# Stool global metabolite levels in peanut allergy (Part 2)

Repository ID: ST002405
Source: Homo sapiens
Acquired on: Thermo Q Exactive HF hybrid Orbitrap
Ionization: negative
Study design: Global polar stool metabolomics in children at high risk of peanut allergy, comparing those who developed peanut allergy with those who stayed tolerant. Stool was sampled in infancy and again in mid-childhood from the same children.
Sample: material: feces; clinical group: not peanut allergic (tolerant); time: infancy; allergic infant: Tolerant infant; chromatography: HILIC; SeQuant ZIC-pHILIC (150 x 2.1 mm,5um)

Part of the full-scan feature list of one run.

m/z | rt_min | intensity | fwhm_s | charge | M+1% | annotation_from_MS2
90.970 | 10.50 | 3.1e5 | 77 | - | - |
88.039 | 10.54 | 5.5e5 | 15 | - | - |
100.985 | 10.56 | 9.6e5 | 84 | - | - |
303.039 | 10.63 | 1.1e7 | 20 | 1 | 6 |
273.038 | 10.69 | 3.2e6 | 13 | 1 | 5 |
163.098 | 10.71 | 8.0e5 | 6 | - | - |
207.051 | 10.71 | 4.2e5 | 28 | - | - |
165.040 | 10.73 | 2.4e7 | 14 | 1 | 4 |
145.061 | 10.73 | 1.9e6 | 11 | 1 | 3 |
199.037 | 10.73 | 1.1e6 | 12 | 1 | 6 |
185.043 | 10.73 | 4.3e5 | 16 | - | - |
203.103 | 10.73 | 3.2e5 | 13 | 1 | 15 |
230.013 | 10.73 | 3.2e5 | 14 | - | - |
175.061 | 10.76 | 9.8e6 | 14 | 1 | 4 |
163.024 | 10.76 | 1.0e6 | 14 | 1 | 6 |
339.129 | 10.76 | 9.5e5 | 10 | 1 | 13 |
226.057 | 10.76 | 8.5e5 | 17 | - | - |
191.019 | 10.76 | 3.9e5 | 14 | - | - |
325.125 | 10.76 | 3.7e5 | 12 | 1 | 13 |
327.130 | 10.78 | 5.5e6 | 14 | 1 | 8 | C12H23O10-
355.124 | 10.78 | 1.1e6 | 10 | 1 | 14 |
71.013 | 10.78 | 3.2e5 | 9 | - | - |
237.061 | 10.78 | 3.2e5 | 14 | - | - |
163.060 | 10.81 | 1.1e8 | 18 | 1 | 7 |
247.043 | 10.81 | 8.5e5 | 17 | 1 | 9 |
145.050 | 10.81 | 6.4e5 | 20 | 1 | 8 |
175.024 | 10.81 | 3.4e5 | 14 | - | - |
209.066 | 10.84 | 2.6e7 | 21 | 1 | 5 | C7H13O7-
163.098 | 10.84 | 1.2e6 | 14 | 1 | 7 |
201.007 | 10.84 | 1.0e6 | 12 | 1 | 2 |
189.076 | 10.84 | 9.6e5 | 15 | - | - |
215.032 | 10.84 | 7.3e5 | 15 | 1 | 8 |
143.034 | 10.84 | 7.0e5 | 14 | - | - |
231.098 | 10.84 | 4.8e5 | 18 | 1 | 14 |
190.035 | 10.84 | 3.9e5 | 12 | - | - |
282.119 | 10.86 | 4.2e6 | 11 | 1 | 7 |
163.022 | 10.86 | 9.9e5 | 9 | 1 | 7 |
118.050 | 10.89 | 1.9e7 | 14 | 1 | 2 |
123.061 | 10.89 | 3.6e5 | 12 | - | - |
195.051 | 10.91 | 1.5e7 | 18 | 1 | 4 |
298.114 | 10.91 | 5.8e6 | 12 | 1 | 7 |
326.145 | 10.91 | 6.1e5 | 18 | 1 | 12 |
143.034 | 10.91 | 4.5e5 | 9 | - | - |
139.984 | 10.91 | 4.3e5 | 15 | - | - |
71.013 | 10.91 | 4.1e5 | 15 | - | - |
232.082 | 10.94 | 5.6e5 | 17 | 1 | 9 |
208.065 | 10.94 | 4.5e5 | 15 | - | - |
218.067 | 10.94 | 3.5e5 | 26 | 1 | 11 |
154.062 | 10.96 | 1.5e6 | 16 | 1 | 5 |
163.072 | 10.99 | 1.1e6 | 16 | - | - |
131.034 | 10.99 | 5.2e5 | 19 | - | - |
343.144 | 10.99 | 4.6e5 | 24 | - | - |
162.038 | 10.99 | 3.8e5 | 8 | - | - |
162.114 | 11.01 | 4.3e5 | 10 | - | - |
162.077 | 11.09 | 4.6e7 | 18 | 1 | 6 |
144.066 | 11.09 | 7.2e5 | 18 | 1 | 5 |
325.162 | 11.09 | 5.0e5 | 14 | 1 | 15 |
313.114 | 11.09 | 4.1e5 | 15 | 1 | 12 |
143.034 | 11.09 | 3.2e5 | 24 | - | - |
161.045 | 11.11 | 7.3e6 | 17 | 1 | 4 |
342.141 | 11.11 | 5.8e6 | 21 | - | - |
476.198 | 11.11 | 4.4e5 | 14 | 1 | 19 |
190.072 | 11.11 | 3.7e5 | 17 | - | - |
165.019 | 11.13 | 5.3e6 | 15 | 1 | 5 |
262.105 | 11.13 | 3.9e6 | 15 | 1 | 6 |
191.056 | 11.13 | 1.2e6 | 22 | 1 | 6 |
162.039 | 11.13 | 4.8e5 | 12 | - | - |
162.114 | 11.16 | 4.4e5 | 15 | 1 | 4 |
121.029 | 11.16 | 3.2e5 | 19 | 1 | 10 |
196.028 | 11.18 | 9.4e5 | 13 | 1 | 4 |
88.039 | 11.20 | 1.9e7 | 16 | 1 | 2 |
170.045 | 11.22 | 1.2e6 | 10 | 1 | 4 |
71.013 | 11.22 | 5.5e5 | 18 | - | - |
242.052 | 11.24 | 2.0e6 | 16 | 1 | 4 |
101.023 | 11.24 | 4.7e5 | 43 | - | - |
176.056 | 11.24 | 4.4e5 | 15 | 1 | 7 |
146.045 | 11.29 | 7.2e6 | 13 | 1 | 3 |
113.024 | 11.29 | 7.4e5 | 38 | 1 | 3 |
304.071 | 11.35 | 2.3e6 | 20 | 1 | 6 |
188.056 | 11.38 | 1.8e7 | 17 | 1 | 6 |
130.086 | 11.38 | 6.0e5 | 364 | - | - |
145.050 | 11.39 | 4.5e5 | 14 | - | - |
271.004 | 11.42 | 3.6e5 | 18 | - | - |
124.006 | 11.45 | 5.4e7 | 17 | 1 | 2 |
249.022 | 11.45 | 3.3e6 | 11 | 1 | 3 |
365.135 | 11.45 | 1.3e6 | 16 | 1 | 15 | C17H21N2O7-
163.999 | 11.45 | 3.5e5 | 16 | - | - |
167.997 | 11.45 | 3.2e5 | 14 | - | - |
209.045 | 11.47 | 1.6e6 | 14 | 1 | 7 |
217.035 | 11.47 | 3.6e5 | 14 | 1 | 7 |
187.108 | 11.52 | 3.2e5 | 14 | 1 | 8 |
145.061 | 11.54 | 5.2e5 | 14 | 1 | 3 |
124.031 | 11.54 | 4.4e5 | 4 | 1 | 5 |
173.056 | 11.66 | 2.4e6 | 13 | 1 | 4 |
191.056 | 11.66 | 4.7e5 | 14 | 1 | 6 |
321.130 | 11.66 | 4.2e5 | 13 | 1 | 12 |
200.056 | 11.69 | 3.8e5 | 12 | 1 | 7 |
146.077 | 11.71 | 4.1e5 | 9 | 1 | 5 |
173.093 | 11.73 | 3.1e6 | 15 | 1 | 5 |
128.034 | 11.73 | 5.9e5 | 10 | 1 | 5 |
146.045 | 11.75 | 3.6e7 | 15 | 1 | 5 |
110.984 | 11.75 | 3.3e6 | 15 | 1 | 0 |
152.059 | 11.75 | 1.2e6 | 12 | - | - |
168.027 | 11.75 | 7.8e5 | 15 | - | - |
78.958 | 11.75 | 4.4e5 | 14 | - | - |
262.105 | 11.78 | 3.8e6 | 15 | 1 | 5 |
146.076 | 11.78 | 3.4e5 | 7 | 1 | 5 |
174.040 | 11.83 | 9.4e6 | 11 | 1 | 5 |
177.040 | 11.83 | 2.3e6 | 13 | 1 | 4 |
161.045 | 11.88 | 2.7e6 | 19 | 1 | 5 |
186.040 | 11.88 | 4.4e5 | 11 | 1 | 7 |
146.996 | 11.88 | 4.4e5 | 5 | - | - |
187.024 | 11.88 | 4.1e5 | 11 | - | - |
146.997 | 11.90 | 8.8e5 | 5 | - | - |
102.055 | 11.92 | 1.4e7 | 15 | 1 | 2 |
131.034 | 11.92 | 7.3e6 | 20 | 1 | 3 |
116.071 | 11.92 | 1.6e6 | 15 | 1 | 3 |
147.061 | 11.92 | 1.3e6 | 7 | - | - |
132.029 | 12.01 | 7.6e6 | 15 | 1 | 2 |
137.040 | 12.01 | 6.9e5 | 12 | - | - |
87.008 | 12.01 | 5.2e5 | 9 | - | - |
147.029 | 12.03 | 1.9e8 | 16 | 1 | 6 |
103.039 | 12.03 | 4.8e5 | 24 | - | - |
308.099 | 12.06 | 3.4e5 | 12 | 1 | 15 |
85.028 | 12.06 | 3.2e5 | 8 | - | - |
74.024 | 12.08 | 3.8e6 | 15 | - | - |
156.029 | 12.08 | 8.9e5 | 12 | 1 | 5 |
104.034 | 12.15 | 4.0e6 | 12 | 1 | 1 |
146.998 | 12.15 | 9.3e5 | 13 | - | - |
228.171 | 12.15 | 5.1e5 | 17 | 1 | 11 |
217.083 | 12.24 | 7.4e5 | 13 | 1 | 4 |
234.025 | 12.24 | 6.3e5 | 13 | 1 | 7 |
73.028 | 12.28 | 1.7e6 | 8 | - | - |
174.088 | 12.30 | 4.7e6 | 15 | 1 | 3 |
131.082 | 12.30 | 6.1e5 | 11 | - | - |
218.114 | 12.30 | 4.3e5 | 14 | 1 | 9 |
117.041 | 12.33 | 1.3e6 | 7 | - | - |
73.028 | 12.37 | 3.1e6 | 13 | 1 | 3 |
117.018 | 12.39 | 1.5e8 | 13 | 1 | 5 |
129.018 | 12.42 | 2.4e6 | 13 | 1 | 3 |
99.008 | 12.42 | 1.4e6 | 11 | 1 | 3 |
147.061 | 12.42 | 7.1e5 | 7 | - | - |
146.998 | 12.42 | 4.4e5 | 18 | - | - |
116.995 | 12.46 | 1.7e6 | 15 | 1 | 3 |
122.024 | 12.52 | 4.1e5 | 17 | - | - |
177.040 | 12.55 | 1.2e6 | 13 | 1 | 4 |
268.086 | 12.66 | 6.3e5 | 12 | 1 | 7 |
167.997 | 12.66 | 5.1e5 | 9 | 1 | 1 |
173.009 | 12.66 | 4.2e5 | 10 | 1 | 4 |
145.013 | 12.74 | 8.7e5 | 11 | 1 | 2 |
101.023 | 12.76 | 3.2e5 | 15 | - | - |
259.013 | 12.87 | 1.5e6 | 34 | 1 | 3 |
103.003 | 12.98 | 6.5e6 | 15 | 1 | 2 |
193.035 | 13.14 | 8.4e5 | 38 | 1 | 3 |
115.003 | 13.20 | 3.4e5 | 11 | - | - |
133.013 | 13.22 | 9.8e6 | 14 | 1 | 3 |
165.019 | 13.31 | 6.5e5 | 11 | 1 | 4 |
179.056 | 13.50 | 5.1e5 | 13 | 1 | 3 |
285.132 | 13.84 | 7.5e5 | 13 | 1 | 6 |
259.013 | 14.29 | 4.5e5 | 18 | 1 | 4 |
168.981 | 14.42 | 5.3e5 | 13 | 1 | 1 |
236.023 | 14.48 | 3.3e5 | 14 | 1 | 6 |
421.066 | 14.61 | 2.6e6 | 33 | 1 | 9 |
259.013 | 14.86 | 1.4e6 | 11 | 1 | 3 |
88.987 | 14.88 | 9.4e5 | 16 | - | - |
278.034 | 14.88 | 3.1e5 | 6 | 1 | 8 |
221.030 | 14.90 | 3.6e5 | 14 | 1 | 6 |
118.941 | 14.94 | 7.3e5 | 16 | - | - |
318.998 | 14.94 | 4.4e5 | 10 | 1 | 6 |
96.959 | 14.96 | 1.7e7 | 12 | - | - |
194.927 | 14.96 | 9.5e6 | 9 | 1 | 0 |
138.970 | 14.96 | 2.0e6 | 11 | - | - |
98.955 | 14.96 | 7.2e5 | 12 | - | - |
216.909 | 14.96 | 5.5e5 | 12 | - | - |
191.019 | 15.06 | 7.6e6 | 7 | 1 | 5 |
173.009 | 15.08 | 3.9e5 | 10 | 1 | 6 |
175.024 | 15.32 | 1.5e7 | 14 | 1 | 6 |
157.014 | 15.32 | 8.6e5 | 12 | 1 | 3 |
129.102 | 15.75 | 3.0e6 | 26 | 1 | 3 |
180.066 | 16.96 | 3.7e5 | 41 | - | - |
136.076 | 17.11 | 5.5e6 | 59 | 1 | 7 |
146.965 | 17.54 | 7.6e5 | 279 | - | - |
131.082 | 17.58 | 3.1e6 | 23 | 1 | 3 |
145.097 | 19.30 | 3.6e6 | 22 | 1 | 4 |
173.104 | 20.38 | 8.9e5 | 26 | 1 | 3 |
183.112 | 20.40 | 4.8e5 | 23 | - | - |
93.033 | 25.56 | 4.3e5 | 904 | - | - |
184.967 | 26.29 | 6.9e5 | 44 | 1 | 2 |
122.967 | 26.31 | 1.1e6 | 45 | - | - |
228.932 | 26.31 | 4.5e5 | 120 | 1 | 3 |
100.985 | 26.36 | 5.4e6 | 105 | 1 | 0 |
166.957 | 26.36 | 1.4e6 | 43 | - | - |
188.939 | 26.38 | 8.7e5 | 88 | 1 | 1 |
162.959 | 26.38 | 6.3e5 | 84 | - | - |
144.975 | 26.40 | 2.9e6 | 102 | - | - |
94.992 | 27.13 | 5.1e5 | 247 | - | - |
72.969 | 27.49 | 9.4e5 | 7 | - | - |
72.969 | 27.63 | 1.8e6 | 8 | - | - |
182.931 | 27.65 | 1.3e6 | 44 | - | - |
95.985 | 27.69 | 3.2e6 | 32 | - | - |
